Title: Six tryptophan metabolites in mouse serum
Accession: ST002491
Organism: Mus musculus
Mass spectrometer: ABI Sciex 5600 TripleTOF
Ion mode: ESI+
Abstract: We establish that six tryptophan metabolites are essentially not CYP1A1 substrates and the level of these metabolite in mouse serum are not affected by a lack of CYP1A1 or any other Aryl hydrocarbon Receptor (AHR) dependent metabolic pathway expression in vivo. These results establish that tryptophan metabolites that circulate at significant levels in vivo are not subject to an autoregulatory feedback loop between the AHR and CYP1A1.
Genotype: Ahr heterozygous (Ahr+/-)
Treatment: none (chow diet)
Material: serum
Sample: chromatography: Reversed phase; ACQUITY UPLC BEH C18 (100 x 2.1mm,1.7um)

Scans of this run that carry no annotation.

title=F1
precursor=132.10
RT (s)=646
| Peak m/z | relative abundance |
| :--- | :--- |
| 55.9336 | 185 |
| 62.9278 | 262 |
| 71.9274 | 248 |
| 71.9371 | 105 |
| 72.9330 | 622 |
| 73.9374 | 325 |
| 73.9461 | 71 |
| 86.0946 | 153 |
| 89.9395 | 235 |
| 90.9014 | 999 |
| 90.9378 | 236 |
| 103.9523 | 42 |
| 113.9535 | 440 |
END

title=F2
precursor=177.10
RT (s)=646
| Peak m/z | relative abundance |
| :--- | :--- |
| 55.9333 | 173 |
| 57.9332 | 141 |
| 72.9356 | 337 |
| 93.0311 | 45 |
| 94.8970 | 135 |
| 96.9636 | 183 |
| 98.9635 | 138 |
| 112.9902 | 49 |
| 113.9600 | 149 |
| 116.0642 | 150 |
| 117.9414 | 352 |
| 121.0281 | 153 |
| 131.0830 | 80 |
| 135.9288 | 432 |
| 149.0221 | 999 |
| 157.0724 | 232 |
| 167.0287 | 60 |
| 167.0411 | 90 |
END

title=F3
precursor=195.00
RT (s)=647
| Peak m/z | relative abundance |
| :--- | :--- |
| 67.0519 | 823 |
| 79.0517 | 687 |
| 91.0583 | 590 |
| 95.0483 | 527 |
| 105.0649 | 158 |
| 121.0273 | 850 |
| 135.0448 | 539 |
| 135.0817 | 359 |
| 135.1167 | 449 |
| 165.0697 | 199 |
| 167.0711 | 999 |
END

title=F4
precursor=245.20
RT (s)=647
| Peak m/z | relative abundance |
| :--- | :--- |
| 128.0634 | 273 |
| 185.1460 | 328 |
| 209.1717 | 174 |
| 227.1782 | 999 |
END

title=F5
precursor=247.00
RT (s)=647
| Peak m/z | relative abundance |
| :--- | :--- |
| 73.0295 | 196 |
| 107.0520 | 79 |
| 171.1032 | 999 |
| 229.1455 | 590 |
END

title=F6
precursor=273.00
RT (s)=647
| Peak m/z | relative abundance |
| :--- | :--- |
| 122.9707 | 173 |
| 128.9812 | 533 |
| 156.9884 | 588 |
| 169.0855 | 610 |
| 255.1264 | 999 |
END

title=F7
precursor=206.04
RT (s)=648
| Peak m/z | relative abundance |
| :--- | :--- |
| 91.0547 | 312 |
| 149.0246 | 999 |
END

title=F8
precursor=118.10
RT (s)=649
| Peak m/z | relative abundance |
| :--- | :--- |
| 55.9342 | 199 |
| 56.0524 | 34 |
| 58.0650 | 999 |
| 59.0712 | 189 |
| 59.9293 | 31 |
| 71.9296 | 256 |
| 72.9365 | 771 |
| 76.9295 | 51 |
| 89.9389 | 154 |
END

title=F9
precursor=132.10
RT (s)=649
| Peak m/z | relative abundance |
| :--- | :--- |
| 55.9331 | 268 |
| 55.9399 | 36 |
| 62.9271 | 535 |
| 71.9284 | 308 |
| 72.9347 | 875 |
| 73.9367 | 689 |
| 73.9419 | 247 |
| 89.9401 | 590 |
| 90.9021 | 999 |
| 90.9392 | 137 |
| 113.9578 | 102 |
| 132.1002 | 330 |
END

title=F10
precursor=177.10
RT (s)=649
| Peak m/z | relative abundance |
| :--- | :--- |
| 55.9335 | 449 |
| 56.9452 | 167 |
| 57.9337 | 168 |
| 65.0429 | 119 |
| 72.9375 | 220 |
| 77.0366 | 259 |
| 91.0560 | 703 |
| 94.9002 | 646 |
| 117.9357 | 240 |
| 121.0292 | 284 |
| 131.0834 | 549 |
| 133.0986 | 128 |
| 135.9270 | 945 |
| 144.0947 | 177 |
| 149.0210 | 999 |
| 153.0081 | 274 |
| 153.0255 | 91 |
| 159.1094 | 140 |
END

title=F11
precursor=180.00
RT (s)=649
| Peak m/z | relative abundance |
| :--- | :--- |
| 78.0278 | 282 |
| 109.1050 | 999 |
| 120.9575 | 701 |
| 151.0770 | 784 |
END

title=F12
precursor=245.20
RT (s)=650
| Peak m/z | relative abundance |
| :--- | :--- |
| 245.0869 | 999 |
END
